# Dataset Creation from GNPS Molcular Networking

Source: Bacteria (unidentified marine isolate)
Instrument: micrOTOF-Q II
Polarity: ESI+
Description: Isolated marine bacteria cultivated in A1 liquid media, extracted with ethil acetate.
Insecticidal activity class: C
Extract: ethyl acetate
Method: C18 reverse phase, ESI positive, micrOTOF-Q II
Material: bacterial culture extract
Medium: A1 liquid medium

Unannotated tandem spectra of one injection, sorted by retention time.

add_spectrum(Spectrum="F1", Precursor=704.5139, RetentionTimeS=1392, x=[704.512, 687.483, 688.481, 291.248, 565.518, 689.487, 547.323, 669.395, 413.247, 702.365, 548.335, 109.031, 313.204, 494.384], relInt=[999, 266, 195, 135, 89, 44, 44, 41, 35, 34, 33, 33, 31, 29])

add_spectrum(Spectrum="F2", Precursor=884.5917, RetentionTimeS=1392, x=[869.566, 597.325, 419.266, 596.336, 255.148, 443.285, 277.214, 725.299, 552.359, 330.188, 355.658, 442.953, 265.164, 309.103], relInt=[999, 656, 569, 532, 423, 401, 365, 357, 350, 335, 335, 335, 328, 328])

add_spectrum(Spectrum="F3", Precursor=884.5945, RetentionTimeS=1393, x=[868.558, 869.569, 277.209, 278.212, 305.180, 412.394, 596.362, 529.293, 598.303, 399.284, 472.127, 279.132, 316.183, 375.930], relInt=[999, 652, 510, 308, 262, 177, 174, 170, 170, 156, 156, 152, 152, 152])

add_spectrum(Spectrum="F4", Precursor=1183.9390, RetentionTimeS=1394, x=[603.460, 313.226, 604.466, 354.251, 314.226, 893.701, 894.700, 355.257, 605.467], relInt=[999, 947, 315, 210, 199, 172, 92, 59, 58])

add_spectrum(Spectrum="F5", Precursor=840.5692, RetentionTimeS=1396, x=[840.561, 824.541, 121.060, 825.529, 277.206, 823.554, 278.223, 309.192, 133.085, 355.106, 122.063, 824.736, 791.311, 321.278], relInt=[999, 258, 103, 100, 90, 72, 55, 43, 38, 37, 35, 34, 29, 28])

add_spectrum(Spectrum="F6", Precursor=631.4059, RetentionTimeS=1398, x=[105.067, 291.240, 613.406, 103.041, 614.416, 473.244, 338.254, 599.384, 343.219, 323.170, 356.290, 313.237, 336.210, 335.238], relInt=[999, 594, 316, 258, 243, 211, 203, 190, 169, 140, 138, 128, 115, 110])

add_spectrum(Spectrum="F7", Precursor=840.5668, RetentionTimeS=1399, x=[840.565, 824.543, 823.534, 825.557, 277.215, 133.084, 121.061, 826.565, 278.219, 147.089, 559.274, 552.274, 711.421, 441.254], relInt=[999, 227, 102, 85, 70, 68, 48, 30, 26, 22, 20, 17, 17, 16])

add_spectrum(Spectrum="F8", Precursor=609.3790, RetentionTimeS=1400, x=[105.067, 338.259, 291.243, 317.279, 106.074, 133.086, 121.063, 316.288, 373.218, 316.108, 103.047, 130.038, 607.340, 309.234], relInt=[999, 185, 180, 74, 70, 58, 56, 52, 50, 44, 43, 38, 38, 36])

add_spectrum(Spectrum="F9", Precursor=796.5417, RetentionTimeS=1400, x=[796.540, 779.510, 780.512, 277.212, 781.516, 133.082, 121.061, 667.436, 322.245, 481.268, 441.257, 299.187, 279.204, 291.242], relInt=[999, 147, 133, 54, 43, 24, 20, 16, 15, 15, 14, 13, 12, 12])

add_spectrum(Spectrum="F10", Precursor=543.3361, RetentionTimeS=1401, x=[105.068, 541.425, 385.222, 335.262, 541.257, 292.047, 503.312, 293.040, 339.193, 130.062, 338.270, 116.067, 147.075, 338.087], relInt=[999, 198, 190, 153, 122, 120, 113, 112, 108, 102, 102, 93, 88, 88])

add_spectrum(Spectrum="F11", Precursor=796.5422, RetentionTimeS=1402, x=[796.538, 780.514, 779.512, 121.061, 133.087, 277.221, 781.525, 147.082, 278.218, 667.383, 309.188, 485.282, 119.067, 354.225], relInt=[999, 133, 132, 40, 37, 26, 26, 15, 11, 10, 9, 8, 8, 7])

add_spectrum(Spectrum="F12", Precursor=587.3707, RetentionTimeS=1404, x=[105.068, 103.038, 569.389, 429.232, 106.072, 273.244, 570.394, 270.027, 383.228, 121.059, 373.223, 353.210, 323.170, 339.194], relInt=[999, 344, 275, 153, 136, 110, 101, 95, 74, 64, 58, 50, 49, 48])

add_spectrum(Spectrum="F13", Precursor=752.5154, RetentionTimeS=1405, x=[752.512, 735.483, 736.489, 121.066, 277.211, 737.499, 133.086, 623.359, 147.082, 278.212, 353.215, 692.471, 119.042, 745.700], relInt=[999, 182, 79, 27, 24, 23, 17, 17, 9, 9, 8, 8, 6, 6])

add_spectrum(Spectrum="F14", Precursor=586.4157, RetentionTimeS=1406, x=[586.411, 103.036, 105.068, 569.384, 570.389, 429.241, 273.240, 270.030, 523.379, 430.231, 117.092, 385.213, 323.170, 279.153], relInt=[999, 823, 684, 515, 156, 156, 127, 118, 103, 99, 86, 85, 71, 70])

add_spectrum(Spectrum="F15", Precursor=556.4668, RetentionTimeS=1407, x=[556.464, 105.070, 154.080, 111.053, 554.280, 270.041, 343.215, 293.215, 338.328, 538.406, 291.243, 353.232, 377.121, 416.256], relInt=[999, 166, 94, 45, 44, 39, 38, 35, 32, 31, 30, 28, 28, 28])

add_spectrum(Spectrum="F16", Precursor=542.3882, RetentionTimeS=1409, x=[105.068, 103.035, 525.359, 542.384, 385.206, 526.364, 339.201, 292.057, 341.206, 106.069, 273.243, 426.107, 479.363, 270.030], relInt=[999, 650, 473, 419, 331, 200, 145, 141, 126, 124, 112, 68, 60, 53])

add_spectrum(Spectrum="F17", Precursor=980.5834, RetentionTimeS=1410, x=[980.585, 376.243, 147.079, 689.384, 523.396, 133.084, 293.171, 866.411, 435.208, 149.091, 492.446, 639.396, 375.221, 832.600], relInt=[999, 567, 524, 517, 439, 411, 411, 397, 383, 361, 354, 326, 319, 319])

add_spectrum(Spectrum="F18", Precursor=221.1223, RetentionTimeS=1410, x=[105.068, 103.054, 129.062, 115.050, 121.060, 104.049, 161.097, 107.056, 133.075, 135.045, 109.079, 159.087, 117.071, 145.089], relInt=[999, 606, 393, 372, 372, 340, 287, 239, 213, 207, 186, 186, 165, 154])

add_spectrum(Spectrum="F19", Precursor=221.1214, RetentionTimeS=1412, x=[109.065, 103.051, 117.067, 105.071, 120.085, 116.057, 118.073, 121.060, 107.079, 115.050, 91.054, 161.092, 92.051, 104.060], relInt=[999, 924, 849, 691, 676, 654, 623, 601, 518, 496, 428, 421, 368, 360])

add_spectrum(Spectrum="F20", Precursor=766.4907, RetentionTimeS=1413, x=[766.491, 103.037, 629.348, 749.470, 764.491, 321.246, 423.302, 113.091, 367.195, 519.205, 763.431, 121.066, 523.352, 323.178], relInt=[999, 238, 137, 100, 92, 91, 82, 69, 62, 56, 56, 54, 54, 47])

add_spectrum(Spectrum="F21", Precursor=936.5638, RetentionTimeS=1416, x=[479.389, 561.297, 465.267, 107.077, 875.509, 486.226, 361.204, 343.138, 595.269, 320.973, 451.995, 487.268, 594.050, 664.313], relInt=[999, 886, 867, 848, 848, 829, 811, 792, 792, 773, 773, 773, 773, 754])

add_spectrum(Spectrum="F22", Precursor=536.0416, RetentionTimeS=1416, x=[536.038, 411.093, 457.342, 457.075, 307.066, 320.987, 534.366, 105.064, 295.191, 412.080, 318.981, 130.049, 309.063, 311.071], relInt=[999, 319, 311, 162, 135, 129, 128, 111, 108, 92, 90, 88, 81, 81])

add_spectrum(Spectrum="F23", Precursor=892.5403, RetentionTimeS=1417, x=[105.066, 877.505, 876.511, 399.188, 299.082, 400.169, 335.208, 418.299, 511.210, 653.456, 296.942, 859.518, 334.160, 365.095], relInt=[999, 575, 535, 484, 464, 454, 444, 444, 444, 444, 424, 414, 404, 404])

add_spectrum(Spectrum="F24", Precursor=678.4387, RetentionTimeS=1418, x=[678.441, 103.035, 661.409, 277.208, 662.422, 676.456, 549.301, 321.242, 109.097, 659.419, 367.215, 121.057, 279.146, 675.418], relInt=[999, 210, 144, 75, 69, 62, 36, 36, 33, 32, 28, 27, 25, 20])

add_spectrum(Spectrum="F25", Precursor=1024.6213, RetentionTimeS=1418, x=[1024.610, 105.065, 106.073, 599.367, 617.331, 373.210, 618.405, 269.159, 131.085, 600.345, 121.067, 117.089, 374.210, 1008.572], relInt=[999, 746, 66, 59, 51, 45, 40, 40, 38, 36, 35, 29, 29, 28])

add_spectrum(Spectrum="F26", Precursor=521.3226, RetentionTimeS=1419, x=[105.069, 288.083, 270.081, 521.321, 373.204, 103.051, 375.203, 106.080, 289.077, 519.269, 404.143, 133.090, 104.106], relInt=[999, 218, 135, 93, 56, 48, 47, 47, 42, 33, 32, 31, 31])

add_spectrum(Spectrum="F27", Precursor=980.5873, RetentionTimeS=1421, x=[105.069, 980.592, 106.069, 964.564, 373.220, 147.084, 845.512, 423.280, 264.124, 641.353, 624.611, 963.551, 119.096, 485.303], relInt=[999, 933, 210, 153, 112, 72, 70, 64, 60, 56, 55, 55, 54, 54])

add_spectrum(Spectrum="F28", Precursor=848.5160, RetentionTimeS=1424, x=[105.069, 848.516, 832.491, 353.213, 833.493, 107.112, 359.187, 418.243, 834.473, 314.171, 387.296, 399.187, 407.282, 561.277], relInt=[999, 581, 382, 342, 335, 169, 169, 163, 156, 153, 149, 149, 146, 146])

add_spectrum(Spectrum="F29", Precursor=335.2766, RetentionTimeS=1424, x=[333.165, 133.081, 293.205, 109.093, 107.074, 106.074, 279.048, 298.186, 319.274, 92.055, 227.166, 130.037, 333.321, 91.047], relInt=[999, 872, 830, 760, 746, 718, 689, 676, 676, 633, 633, 605, 605, 591])

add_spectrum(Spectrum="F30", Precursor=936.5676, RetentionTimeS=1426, x=[105.065, 921.545, 920.536, 117.062, 538.403, 265.191, 308.079, 353.216, 893.405, 429.257, 106.076, 559.309, 361.090, 302.175], relInt=[999, 204, 122, 112, 108, 106, 104, 104, 100, 98, 96, 94, 92, 90])

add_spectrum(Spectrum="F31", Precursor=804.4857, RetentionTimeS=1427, x=[804.495, 105.067, 788.467, 373.210, 787.451, 405.189, 133.089, 459.227, 121.061, 684.380, 683.405, 789.468, 374.225, 595.329], relInt=[999, 648, 429, 235, 233, 207, 134, 130, 108, 98, 96, 96, 94, 90])

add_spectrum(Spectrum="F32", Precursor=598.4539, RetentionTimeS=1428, x=[581.428, 595.352, 582.428, 157.118, 270.024, 389.232, 512.260, 291.215, 341.196, 596.579, 409.159, 596.263, 596.414, 367.279], relInt=[999, 655, 430, 284, 281, 263, 226, 207, 207, 195, 192, 189, 189, 185])

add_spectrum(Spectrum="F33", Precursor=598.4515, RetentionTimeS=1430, x=[581.423, 582.415, 331.247, 115.070, 426.294, 99.076, 596.397, 311.293, 367.270, 291.212, 469.092, 523.202, 547.329, 583.416], relInt=[999, 485, 357, 337, 300, 287, 267, 252, 195, 192, 180, 180, 180, 175])

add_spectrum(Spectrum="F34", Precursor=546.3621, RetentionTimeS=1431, x=[546.354, 417.211, 404.183, 529.335, 285.164, 103.033, 321.250, 277.222, 527.358, 418.204, 289.224, 107.077, 131.078, 279.174], relInt=[999, 894, 759, 409, 307, 229, 222, 214, 192, 187, 170, 145, 144, 140])

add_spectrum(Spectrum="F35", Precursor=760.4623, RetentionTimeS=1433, x=[760.461, 105.067, 743.426, 758.470, 744.435, 757.469, 106.068, 373.215, 639.374, 404.184, 745.465, 405.186, 121.061, 747.485], relInt=[999, 492, 435, 302, 289, 167, 107, 106, 106, 93, 82, 80, 54, 42])

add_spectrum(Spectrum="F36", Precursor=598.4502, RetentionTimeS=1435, x=[581.430, 582.422, 331.235, 157.124, 115.069, 349.255, 97.062, 291.216, 117.096, 579.339, 583.426, 571.440, 383.332, 425.306], relInt=[999, 563, 244, 206, 199, 194, 152, 144, 126, 122, 121, 109, 104, 100])

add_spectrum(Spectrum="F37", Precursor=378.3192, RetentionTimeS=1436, x=[145.123, 343.260, 105.064, 271.205, 344.366, 277.127, 325.257, 344.250, 289.233, 363.081, 95.078, 146.123, 123.114, 155.096], relInt=[999, 689, 382, 352, 182, 173, 166, 157, 132, 132, 121, 119, 112, 108])

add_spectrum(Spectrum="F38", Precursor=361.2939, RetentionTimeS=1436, x=[105.031, 163.079, 95.078, 359.204, 273.168, 343.264, 299.152, 316.273, 325.285, 328.154, 91.049, 113.067, 293.202, 269.149], relInt=[999, 106, 72, 69, 62, 54, 45, 42, 41, 40, 39, 38, 36, 35])

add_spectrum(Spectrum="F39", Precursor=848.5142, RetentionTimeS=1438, x=[105.068, 832.490, 848.512, 833.483, 106.073, 121.062, 831.480, 133.078, 355.065, 441.269, 728.418, 713.436, 404.177, 309.187], relInt=[999, 806, 572, 327, 246, 163, 146, 145, 132, 117, 86, 85, 84, 72])

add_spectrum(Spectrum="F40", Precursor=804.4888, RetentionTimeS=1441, x=[804.481, 105.067, 788.462, 787.458, 106.075, 789.464, 683.392, 684.393, 373.224, 374.220, 417.225, 354.221, 103.052, 121.063], relInt=[999, 909, 459, 400, 109, 102, 86, 74, 60, 57, 47, 43, 38, 36])

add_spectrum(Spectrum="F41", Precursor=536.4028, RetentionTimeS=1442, x=[307.259, 308.267, 501.372, 516.357, 534.387, 325.274, 279.216, 309.268, 133.078, 93.056, 309.054, 322.236, 517.350, 518.354], relInt=[999, 213, 142, 90, 81, 76, 60, 52, 50, 49, 46, 46, 43, 42])

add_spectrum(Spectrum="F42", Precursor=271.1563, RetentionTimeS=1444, x=[95.078, 117.059, 129.068, 103.055, 244.252, 107.094, 161.124, 110.981, 85.092, 91.048, 117.961, 111.048, 269.256, 248.933], relInt=[999, 897, 856, 815, 795, 754, 754, 734, 693, 611, 550, 510, 326, 204])

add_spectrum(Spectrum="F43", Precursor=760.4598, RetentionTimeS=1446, x=[760.455, 105.068, 743.427, 744.436, 639.367, 745.432, 640.375, 121.067, 373.215, 103.051, 309.190, 131.087, 758.471, 133.084], relInt=[999, 636, 526, 230, 159, 77, 74, 51, 49, 45, 36, 35, 34, 31])

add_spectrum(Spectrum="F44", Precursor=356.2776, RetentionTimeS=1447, x=[121.063, 354.405, 103.052, 91.050, 354.236, 324.109, 209.116, 325.067, 117.063, 133.103, 129.057, 271.207, 107.087, 341.083], relInt=[999, 535, 470, 273, 200, 143, 132, 130, 122, 122, 119, 119, 113, 108])

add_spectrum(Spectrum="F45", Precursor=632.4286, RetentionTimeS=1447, x=[632.430, 615.404, 616.419, 491.281, 492.264, 617.398, 629.421, 630.425, 333.241, 289.211, 365.232, 121.063, 372.123, 291.233], relInt=[999, 450, 255, 188, 107, 91, 90, 89, 81, 78, 62, 53, 50, 48])

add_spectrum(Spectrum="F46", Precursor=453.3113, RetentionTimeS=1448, x=[453.314, 451.285, 415.177, 393.218, 279.118, 391.324, 341.204, 298.950, 301.174, 354.101, 303.134, 319.210, 312.300, 339.134], relInt=[999, 105, 46, 44, 39, 37, 34, 33, 33, 33, 32, 31, 30, 30])

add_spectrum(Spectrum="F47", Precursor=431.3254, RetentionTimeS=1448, x=[137.061, 315.212, 357.228, 105.063, 119.085, 107.083, 311.300, 413.307, 429.267, 377.256, 395.296, 313.209, 316.219, 271.177], relInt=[999, 984, 734, 710, 578, 570, 539, 515, 507, 437, 422, 406, 406, 390])

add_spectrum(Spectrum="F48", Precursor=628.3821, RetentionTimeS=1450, x=[105.068, 507.294, 626.398, 625.384, 611.349, 508.294, 628.383, 106.069, 612.349, 403.227, 491.280, 107.075, 121.056, 615.396], relInt=[999, 640, 632, 522, 513, 368, 360, 226, 212, 152, 137, 129, 129, 121])

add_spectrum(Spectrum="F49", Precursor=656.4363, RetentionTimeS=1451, x=[291.229, 343.119, 316.111, 410.127, 293.243, 620.359, 341.230, 286.012, 361.227, 604.629, 447.275, 611.045, 647.932, 273.207], relInt=[999, 576, 445, 413, 396, 396, 380, 364, 364, 364, 358, 353, 353, 326])

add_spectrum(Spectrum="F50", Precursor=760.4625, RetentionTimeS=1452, x=[760.454, 105.066, 743.436, 744.434, 757.473, 640.355, 758.450, 639.372, 401.233, 270.026, 307.217, 373.226, 417.235, 445.250], relInt=[999, 544, 385, 247, 205, 129, 128, 97, 77, 61, 55, 53, 48, 42])

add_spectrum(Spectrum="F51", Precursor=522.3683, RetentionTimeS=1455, x=[520.174, 288.085, 270.069, 520.369, 133.084, 481.320, 404.131, 312.149, 309.183, 121.064, 446.185, 397.239, 479.310, 300.075], relInt=[999, 864, 527, 376, 314, 314, 229, 217, 198, 196, 175, 154, 154, 146])

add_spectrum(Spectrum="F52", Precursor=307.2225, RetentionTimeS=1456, x=[307.223, 105.061, 291.202, 288.060, 270.179, 118.075, 103.049, 305.165, 117.072, 278.193, 265.160, 289.121, 289.246, 276.077], relInt=[999, 253, 183, 172, 165, 158, 151, 137, 134, 134, 123, 120, 109, 88])

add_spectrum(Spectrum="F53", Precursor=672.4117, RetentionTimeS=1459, x=[105.069, 655.377, 551.316, 672.406, 656.388, 552.323, 373.215, 447.241, 670.394, 327.181, 313.170, 374.216, 121.061, 353.225], relInt=[999, 597, 560, 557, 266, 231, 156, 87, 82, 70, 64, 64, 59, 56])

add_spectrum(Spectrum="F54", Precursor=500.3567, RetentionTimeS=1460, x=[133.083, 291.224, 498.361, 121.067, 483.333, 359.201, 309.176, 353.212, 377.251, 277.220, 498.244, 441.267, 283.162, 484.324], relInt=[999, 850, 806, 594, 572, 438, 354, 335, 273, 262, 255, 251, 248, 248])

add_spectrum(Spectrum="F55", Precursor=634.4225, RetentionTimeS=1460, x=[632.418, 291.224, 615.408, 133.083, 353.235, 335.250, 91.052, 289.211, 119.084, 307.222, 616.421, 617.395, 121.063, 371.213], relInt=[999, 880, 773, 604, 470, 420, 382, 363, 357, 344, 288, 272, 269, 260])

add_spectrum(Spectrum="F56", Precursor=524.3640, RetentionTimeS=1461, x=[522.212, 369.231, 481.320, 309.201, 291.225, 132.060, 323.135, 340.156, 270.080, 489.303, 431.205, 112.060, 509.392, 365.172], relInt=[999, 459, 459, 417, 395, 349, 340, 293, 276, 268, 259, 251, 251, 247])

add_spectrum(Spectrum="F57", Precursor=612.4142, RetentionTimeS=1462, x=[415.302, 291.225, 416.302, 301.056, 397.275, 341.297, 343.137, 105.071, 273.234, 121.060, 575.364, 307.209, 292.228, 335.262], relInt=[999, 707, 366, 345, 310, 290, 246, 222, 206, 200, 192, 185, 183, 183])

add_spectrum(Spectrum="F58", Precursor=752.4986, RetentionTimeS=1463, x=[752.507, 735.479, 736.481, 277.218, 322.233, 321.141, 750.490, 133.075, 119.076, 423.233, 121.068, 737.460, 303.242, 421.216], relInt=[999, 244, 87, 38, 35, 27, 27, 26, 23, 23, 22, 20, 20, 20])

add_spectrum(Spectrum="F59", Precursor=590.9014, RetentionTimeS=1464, x=[291.228, 311.259, 572.386, 335.254, 589.331, 312.261, 588.402, 571.352, 309.179, 307.193, 289.222, 353.226, 107.087, 273.224], relInt=[999, 595, 511, 464, 456, 400, 301, 264, 227, 217, 205, 205, 202, 200])

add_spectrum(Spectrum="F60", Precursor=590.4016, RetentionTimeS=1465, x=[291.230, 311.260, 571.370, 121.061, 335.249, 133.086, 91.054, 119.083, 473.270, 317.257, 312.263, 429.247, 309.193, 588.407], relInt=[999, 802, 391, 345, 286, 268, 245, 245, 209, 196, 190, 186, 169, 161])
